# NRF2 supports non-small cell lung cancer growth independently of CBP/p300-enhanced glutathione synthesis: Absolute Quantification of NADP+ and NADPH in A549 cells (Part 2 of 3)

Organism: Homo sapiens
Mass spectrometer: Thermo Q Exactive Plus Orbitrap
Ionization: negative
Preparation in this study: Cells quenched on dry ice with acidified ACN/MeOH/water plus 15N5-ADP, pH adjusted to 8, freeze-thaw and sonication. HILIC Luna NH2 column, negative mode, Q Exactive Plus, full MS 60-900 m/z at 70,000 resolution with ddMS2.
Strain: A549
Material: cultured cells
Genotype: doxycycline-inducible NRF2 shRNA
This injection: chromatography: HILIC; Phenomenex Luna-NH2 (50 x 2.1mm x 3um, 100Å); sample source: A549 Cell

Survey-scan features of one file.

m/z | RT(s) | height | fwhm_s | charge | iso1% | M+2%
172.952 | 280 | 9.0e4 | 3 | - | - | -
424.048 | 280 | 6.4e4 | 4 | 1 | 28 | -
342.045 | 281 | 2.0e6 | 4 | - | - | -
364.027 | 281 | 2.5e5 | 4 | 1 | 15 | -
128.036 | 281 | 1.4e5 | 4 | - | - | -
386.009 | 281 | 9.6e4 | 4 | - | - | -
110.025 | 281 | 1.4e6 | 4 | 1 | 5 | -
240.052 | 281 | 1.2e6 | 4 | 1 | 12 | 2
284.041 | 281 | 5.6e5 | 4 | 1 | 14 | -
418.031 | 281 | 4.2e5 | 4 | 1 | 14 | -
196.062 | 281 | 2.7e5 | 4 | 1 | 13 | -
60.017 | 282 | 1.9e6 | 1 | 1 | 3 | -
61.018 | 282 | 1.9e6 | 8 | - | - | -
440.013 | 282 | 1.9e5 | 4 | 1 | 21 | -
172.951 | 282 | 1.1e5 | 11 | - | - | -
94.981 | 282 | 1.1e6 | 4 | - | - | -
60.017 | 283 | 1.7e6 | 1 | - | - | -
175.043 | 283 | 1.5e6 | 5 | - | - | -
173.958 | 283 | 1.2e6 | 4 | - | - | -
60.017 | 283 | 1.7e6 | 1 | - | - | -
175.043 | 284 | 1.5e6 | 2 | - | - | -
155.947 | 285 | 1.9e6 | 4 | - | - | -
60.017 | 285 | 1.8e6 | 2 | 1 | 3 | -
93.035 | 285 | 8.3e4 | 6 | - | - | -
338.989 | 286 | 6.8e4 | 4 | - | - | -
225.004 | 286 | 2.7e5 | 4 | 1 | 11 | -
142.021 | 286 | 1.3e6 | 3 | - | - | -
78.959 | 287 | 2.2e5 | 3 | - | - | -
60.017 | 288 | 1.7e6 | 3 | - | - | -
76.970 | 288 | 3.3e5 | 4 | - | - | -
96.970 | 288 | 2.0e5 | 57 | 1 | 7 | -
94.981 | 288 | 1.1e6 | 4 | - | - | -
172.951 | 288 | 9.7e4 | 6 | - | - | -
60.017 | 288 | 1.6e6 | 1 | - | - | -
175.043 | 288 | 1.4e6 | 3 | - | - | -
142.021 | 288 | 1.3e6 | 1 | - | - | -
142.021 | 289 | 1.3e6 | 2 | - | - | -
172.951 | 290 | 1.1e5 | 6 | - | - | -
175.043 | 291 | 1.5e6 | 4 | - | - | -
173.958 | 291 | 1.3e6 | 7 | - | - | -
78.959 | 291 | 2.2e5 | 5 | - | - | -
141.012 | 291 | 2.5e5 | 8 | - | - | -
61.989 | 292 | 9.7e5 | 41 | - | - | -
76.970 | 292 | 3.4e5 | 4 | - | - | -
61.018 | 292 | 1.9e6 | 7 | - | - | -
142.021 | 292 | 1.4e6 | 5 | - | - | -
132.982 | 292 | 3.2e5 | 2 | - | - | -
60.017 | 293 | 1.8e6 | 3 | 1 | 1 | -
172.951 | 293 | 1.0e5 | 7 | - | - | -
141.012 | 293 | 2.2e5 | 5 | - | - | -
337.898 | 293 | 7.9e4 | 106 | - | - | -
94.981 | 293 | 1.1e6 | 2 | - | - | -
155.947 | 294 | 2.0e6 | 6 | - | - | -
61.018 | 294 | 1.9e6 | 2 | - | - | -
76.970 | 294 | 3.3e5 | 3 | - | - | -
60.017 | 295 | 1.8e6 | 5 | - | - | -
173.958 | 296 | 1.2e6 | 3 | - | - | -
154.942 | 296 | 1.2e5 | 6 | - | - | -
132.982 | 297 | 3.5e5 | 4 | - | - | -
173.958 | 297 | 1.3e6 | 8 | - | - | -
61.018 | 297 | 1.9e6 | 5 | - | - | -
60.017 | 297 | 1.8e6 | 1 | - | - | -
76.970 | 297 | 3.0e5 | 4 | - | - | -
132.982 | 298 | 3.4e5 | 2 | - | - | -
442.018 | 298 | 1.4e5 | 5 | 1 | 13 | -
175.043 | 300 | 1.5e6 | 15 | - | - | -
142.021 | 300 | 1.3e6 | 2 | - | - | -
132.982 | 300 | 3.9e5 | 4 | - | - | -
60.017 | 300 | 1.9e6 | 4 | - | - | -
481.978 | 300 | 9.2e5 | 6 | - | - | -
503.960 | 300 | 1.8e5 | 5 | - | - | -
61.021 | 302 | 6.0e4 | 6 | - | - | -
402.011 | 302 | 5.8e4 | 6 | - | - | -
482.981 | 302 | 9.4e4 | 5 | - | - | -
94.981 | 302 | 1.1e6 | 5 | - | - | -
76.970 | 302 | 2.9e5 | 1 | - | - | -
289.470 | 303 | 1.8e5 | 5 | - | - | -
76.970 | 304 | 3.1e5 | 3 | - | - | -
225.004 | 304 | 1.4e5 | 6 | 1 | 14 | -
154.941 | 304 | 1.3e5 | 8 | - | - | -
132.982 | 304 | 3.9e5 | 2 | - | - | -
154.942 | 304 | 1.4e5 | 5 | - | - | -
173.958 | 305 | 1.1e6 | 2 | - | - | -
172.951 | 305 | 9.4e4 | 14 | - | - | -
403.556 | 305 | 1.0e5 | 5 | 2 | 32 | -
154.954 | 306 | 1.1e5 | 3 | - | - | -
94.981 | 306 | 1.1e6 | 4 | - | - | -
338.989 | 307 | 9.3e4 | 6 | - | - | -
132.982 | 308 | 3.6e5 | 3 | - | - | -
142.021 | 308 | 1.2e6 | 2 | - | - | -
60.017 | 309 | 1.9e6 | 7 | - | - | -
175.043 | 309 | 1.4e6 | 2 | - | - | -
173.958 | 309 | 1.2e6 | 5 | - | - | -
76.970 | 309 | 3.0e5 | 5 | - | - | -
83.025 | 309 | 1.9e5 | 3 | - | - | -
132.982 | 310 | 4.0e5 | 3 | - | - | -
61.018 | 310 | 1.9e6 | 1 | - | - | -
60.017 | 310 | 1.8e6 | 2 | - | - | -
142.021 | 310 | 1.4e6 | 14 | - | - | -
61.989 | 310 | 9.6e5 | 10 | - | - | -
78.959 | 310 | 4.1e5 | 6 | - | - | -
172.951 | 310 | 1.0e5 | 13 | - | - | -
155.947 | 311 | 1.8e6 | 4 | - | - | -
78.959 | 311 | 4.7e5 | 2 | - | - | -
155.002 | 311 | 3.8e5 | 20 | - | - | -
76.970 | 311 | 3.0e5 | 1 | - | - | -
240.977 | 311 | 8.8e4 | 5 | - | - | -
61.018 | 312 | 1.8e6 | 3 | - | - | -
289.961 | 312 | 3.9e5 | 7 | - | - | -
602.913 | 312 | 8.8e4 | 7 | - | - | -
482.962 | 312 | 1.8e6 | 7 | 1 | 10 | 3
402.995 | 312 | 5.5e5 | 7 | 1 | 11 | 4
580.930 | 312 | 1.1e5 | 7 | - | - | -
526.926 | 312 | 9.7e4 | 7 | - | - | -
500.963 | 312 | 5.9e4 | 7 | - | - | -
504.944 | 312 | 3.7e5 | 8 | 1 | 11 | -
76.970 | 313 | 3.2e5 | 3 | - | - | -
83.025 | 313 | 1.9e5 | 12 | - | - | -
61.989 | 313 | 9.6e5 | 9 | - | - | -
155.947 | 314 | 1.9e6 | 4 | - | - | -
173.958 | 314 | 1.3e6 | 6 | - | - | -
156.944 | 314 | 1.3e6 | 9 | - | - | -
172.951 | 314 | 1.2e5 | 17 | - | - | -
60.017 | 315 | 1.8e6 | 7 | - | - | -
132.982 | 315 | 3.8e5 | 8 | - | - | -
82.954 | 315 | 1.1e5 | 68 | - | - | -
76.970 | 315 | 3.1e5 | 2 | - | - | -
61.018 | 316 | 1.9e6 | 4 | - | - | -
94.981 | 316 | 1.2e6 | 7 | - | - | -
94.981 | 318 | 1.1e6 | 3 | - | - | -
60.017 | 318 | 1.6e6 | 1 | 1 | 1 | -
155.947 | 319 | 1.9e6 | 3 | - | - | -
175.043 | 319 | 1.4e6 | 10 | - | - | -
60.017 | 319 | 1.7e6 | 2 | 1 | 1 | -
76.970 | 319 | 3.1e5 | 4 | - | - | -
250.695 | 319 | 6.0e4 | 14 | - | - | -
61.018 | 320 | 1.8e6 | 2 | - | - | -
156.944 | 320 | 1.3e6 | 44 | - | - | -
154.942 | 321 | 1.3e5 | 12 | - | - | -
173.958 | 322 | 1.3e6 | 12 | - | - | -
94.981 | 322 | 1.1e6 | 2 | - | - | -
285.041 | 322 | 6.1e4 | 9 | - | - | -
61.989 | 322 | 9.1e5 | 1 | - | - | -
94.981 | 323 | 1.1e6 | 2 | - | - | -
154.942 | 323 | 1.5e5 | 19 | - | - | -
154.954 | 323 | 1.3e5 | 11 | - | - | -
60.017 | 324 | 1.9e6 | 8 | - | - | -
94.981 | 325 | 1.1e6 | 2 | - | - | -
61.018 | 325 | 2.0e6 | 7 | - | - | -
172.951 | 326 | 1.0e5 | 7 | - | - | -
61.018 | 327 | 1.7e6 | 1 | - | - | -
94.981 | 327 | 1.2e6 | 2 | - | - | -
132.982 | 327 | 3.9e5 | 5 | - | - | -
83.025 | 327 | 1.8e5 | 10 | - | - | -
60.017 | 329 | 1.7e6 | 2 | - | - | -
175.043 | 329 | 1.5e6 | 6 | - | - | -
155.002 | 329 | 3.6e5 | 1 | - | - | -
94.981 | 329 | 1.1e6 | 5 | - | - | -
60.017 | 330 | 1.7e6 | 1 | 1 | 4 | -
61.018 | 330 | 1.9e6 | 2 | - | - | -
155.947 | 331 | 1.9e6 | 2 | - | - | -
419.089 | 331 | 1.4e6 | 9 | 1 | 25 | -
132.982 | 331 | 4.0e5 | 8 | - | - | -
60.017 | 332 | 1.8e6 | 4 | - | - | -
175.043 | 332 | 1.5e6 | 7 | - | - | -
76.970 | 332 | 3.1e5 | 6 | - | - | -
172.951 | 332 | 1.1e5 | 17 | - | - | -
209.041 | 332 | 9.5e4 | 6 | 2 | 22 | -
60.017 | 333 | 1.6e6 | 1 | - | - | -
61.018 | 336 | 1.8e6 | 2 | - | - | -
173.958 | 338 | 1.2e6 | 6 | - | - | -
94.981 | 338 | 1.1e6 | 9 | - | - | -
61.989 | 338 | 1.0e6 | 44 | - | - | -
175.043 | 338 | 1.4e6 | 4 | - | - | -
76.970 | 338 | 3.1e5 | 2 | - | - | -
371.539 | 338 | 2.1e5 | 6 | 2 | 26 | -
60.017 | 339 | 1.7e6 | 1 | 1 | 3 | -
61.018 | 339 | 1.9e6 | 4 | - | - | -
154.954 | 340 | 1.1e5 | 6 | - | - | -
60.017 | 341 | 1.8e6 | 3 | - | - | -
78.959 | 341 | 1.8e5 | 13 | - | - | -
76.970 | 342 | 3.3e5 | 4 | - | - | -
61.018 | 344 | 1.8e6 | 1 | - | - | -
94.981 | 344 | 1.2e6 | 5 | - | - | -
132.982 | 344 | 4.3e5 | 8 | - | - | -
76.970 | 344 | 3.1e5 | 4 | - | - | -
506.992 | 345 | 4.0e5 | 12 | - | - | -
301.977 | 345 | 7.0e4 | 9 | - | - | -
78.959 | 345 | 1.9e5 | 5 | - | - | -
154.955 | 346 | 1.2e5 | 8 | - | - | -
60.017 | 346 | 1.7e6 | 1 | - | - | -
172.952 | 347 | 9.1e4 | 4 | - | - | -
625.940 | 347 | 1.5e5 | 12 | - | - | -
507.993 | 347 | 1.1e5 | 10 | - | - | -
301.475 | 347 | 4.7e5 | 12 | 1 | 8 | -
217.014 | 347 | 2.5e5 | 195 | - | - | -
587.980 | 347 | 6.8e4 | 10 | 1 | 32 | -
60.017 | 348 | 1.8e6 | 4 | - | - | -
61.018 | 348 | 1.8e6 | 4 | - | - | -
134.048 | 348 | 8.1e4 | 13 | - | - | -
